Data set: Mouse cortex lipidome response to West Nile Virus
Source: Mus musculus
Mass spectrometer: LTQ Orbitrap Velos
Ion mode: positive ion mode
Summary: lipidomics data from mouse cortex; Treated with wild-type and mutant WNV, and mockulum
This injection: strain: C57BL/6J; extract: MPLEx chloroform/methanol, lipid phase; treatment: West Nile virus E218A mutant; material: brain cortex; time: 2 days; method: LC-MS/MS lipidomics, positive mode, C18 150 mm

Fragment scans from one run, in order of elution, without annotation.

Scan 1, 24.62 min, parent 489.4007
> 70 %	471.4950	402.2637	401.0982
30–70 %	472.5622	458.4442	318.2753	313.3112

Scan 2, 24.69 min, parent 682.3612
> 70 %	637.3575
10–30 %	664.5408	663.9263	623.9319	595.3768	541.4792	510.4437	497.4692
≤ 10 %	650.3390	572.1403	561.7722	476.2343	442.4375	342.2387

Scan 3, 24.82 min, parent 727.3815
> 70 %	629.6968	628.7067	184.1012
30–70 %	709.7144	669.6089
10–30 %	708.6732	683.4784	682.4590	668.5009	667.3514	642.1100	627.8671	604.4341	544.3101

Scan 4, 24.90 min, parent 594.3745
> 70 %	482.3605	341.2996
10–30 %	576.4797	464.3785

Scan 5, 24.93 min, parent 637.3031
> 70 %	581.2405
30–70 %	525.1790
10–30 %	637.2979	393.0853
≤ 10 %	469.1168	337.0230

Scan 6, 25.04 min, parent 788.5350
> 70 %	771.6715
30–70 %	770.6171	603.6466	227.1529
10–30 %	729.4731	309.1440	184.0329
≤ 10 %	744.4552	703.7166	690.5852	647.6387	591.9774	547.4330	357.4394

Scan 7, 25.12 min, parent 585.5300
> 70 %	574.0468
30–70 %	304.2707
≤ 10 %	567.2412	543.3900	540.5814	522.5220	503.4264	444.7081	386.6575

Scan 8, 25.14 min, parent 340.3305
> 70 %	322.3488
30–70 %	266.2758
10–30 %	304.9884	296.1947	270.9883	269.2722	242.1917	215.2385	214.0756	197.1913	186.1083	175.0213	164.0071	99.1285

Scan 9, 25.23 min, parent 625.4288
> 70 %	407.1691
30–70 %	607.4517	593.3842	533.4541	510.7277	489.0533	423.2608
10–30 %	578.6040	567.3411	537.0476	416.3486	406.2801	359.3809	339.3889

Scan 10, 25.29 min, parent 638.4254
> 70 %	583.2933
10–30 %	621.4216	582.4312
≤ 10 %	477.6582	465.3181	387.2829

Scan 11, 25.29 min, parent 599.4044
> 70 %	220.1770	219.1740
30–70 %	221.1801
≤ 10 %	503.5148	499.0322	455.7462	128.9528

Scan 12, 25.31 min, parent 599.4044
> 70 %	581.5689	539.1763	313.3443
30–70 %	582.2469	554.5294	553.6490	501.4468	469.3331	441.3339	343.2915	330.4012	279.2284	219.1268	168.0503

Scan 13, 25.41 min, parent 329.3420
> 70 %	98.9841
10–30 %	255.1193	185.2088	184.2051
≤ 10 %	195.0376	187.1115	174.9916

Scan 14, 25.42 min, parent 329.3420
> 70 %	253.0243
30–70 %	251.0066
10–30 %	311.2352	283.2892	269.2427	268.2679
≤ 10 %	312.3780	287.2108	255.2229	247.0393	201.0793	184.9344	183.1266	177.1028

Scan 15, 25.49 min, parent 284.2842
> 70 %	267.2111	266.2237
30–70 %	249.1889	248.1770
≤ 10 %	247.2413	165.1736	164.1858

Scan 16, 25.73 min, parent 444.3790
> 70 %	399.2736	381.3405
30–70 %	427.3651	426.5012
10–30 %	359.3361	325.3082	301.2746
≤ 10 %	428.3286	401.3061	400.1327	384.1877	311.3805	283.0987	255.0675

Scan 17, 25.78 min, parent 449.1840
> 70 %	294.3152
30–70 %	295.3187
10–30 %	117.0099
≤ 10 %	243.0177	165.0309	147.0204

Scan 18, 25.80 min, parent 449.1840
> 70 %	242.9318
10–30 %	417.1244	295.2671
≤ 10 %	431.3374	393.0911	146.9431

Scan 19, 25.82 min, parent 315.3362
> 70 %	297.1753
30–70 %	269.2666	241.1537	187.1008
10–30 %	298.3292	284.2904	271.1741	270.2316	259.1520	219.1701	197.0828	191.0486
≤ 10 %	168.0909	139.1491

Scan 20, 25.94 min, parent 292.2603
> 70 %	292.2606
≤ 10 %	275.2002	274.2548	274.1785	228.2471	194.1171	177.1275	98.9446

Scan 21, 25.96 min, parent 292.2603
> 70 %	274.2043
30–70 %	275.2393	257.1056	250.1364
10–30 %	247.1206	208.1648	194.1703	169.1888	156.1175	152.1632
≤ 10 %	236.0515	210.0727	170.1232	100.9217

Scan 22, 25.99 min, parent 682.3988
> 70 %	637.3411
30–70 %	581.2796
10–30 %	353.1873
≤ 10 %	525.2177

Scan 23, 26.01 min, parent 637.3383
> 70 %	637.3418	581.2825	353.1872
10–30 %	525.2212	297.1246	165.0309
≤ 10 %	581.1981	525.1528	241.0621

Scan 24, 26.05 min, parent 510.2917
> 70 %	449.2391
30–70 %	167.9793
10–30 %	510.2913
≤ 10 %	467.2498	124.9372

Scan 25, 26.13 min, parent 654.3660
> 70 %	593.1953
30–70 %	611.5140	591.4811	395.3633	234.2899
10–30 %	595.6763	574.6624	567.4840	556.1767	449.4180	387.0641	351.1020	326.2124	312.1524

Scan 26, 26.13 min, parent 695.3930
> 70 %	637.3403
30–70 %	581.2768
10–30 %	695.4005	353.1866	184.0728
≤ 10 %	525.2117	117.0901

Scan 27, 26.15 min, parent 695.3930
> 70 %	637.3460
≤ 10 %	551.5674

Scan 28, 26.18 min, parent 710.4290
> 70 %	637.3403
30–70 %	581.2774
10–30 %	710.4343	353.1866
≤ 10 %	569.4178	525.2139	189.1262

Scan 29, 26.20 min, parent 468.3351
> 70 %	296.3218
30–70 %	314.3320	295.3187	294.3151
10–30 %	450.3235	394.2979	313.3291	312.3258
≤ 10 %	468.3342

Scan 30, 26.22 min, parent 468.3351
> 70 %	450.3340
10–30 %	449.3666	314.3127
≤ 10 %	425.3473	313.2899
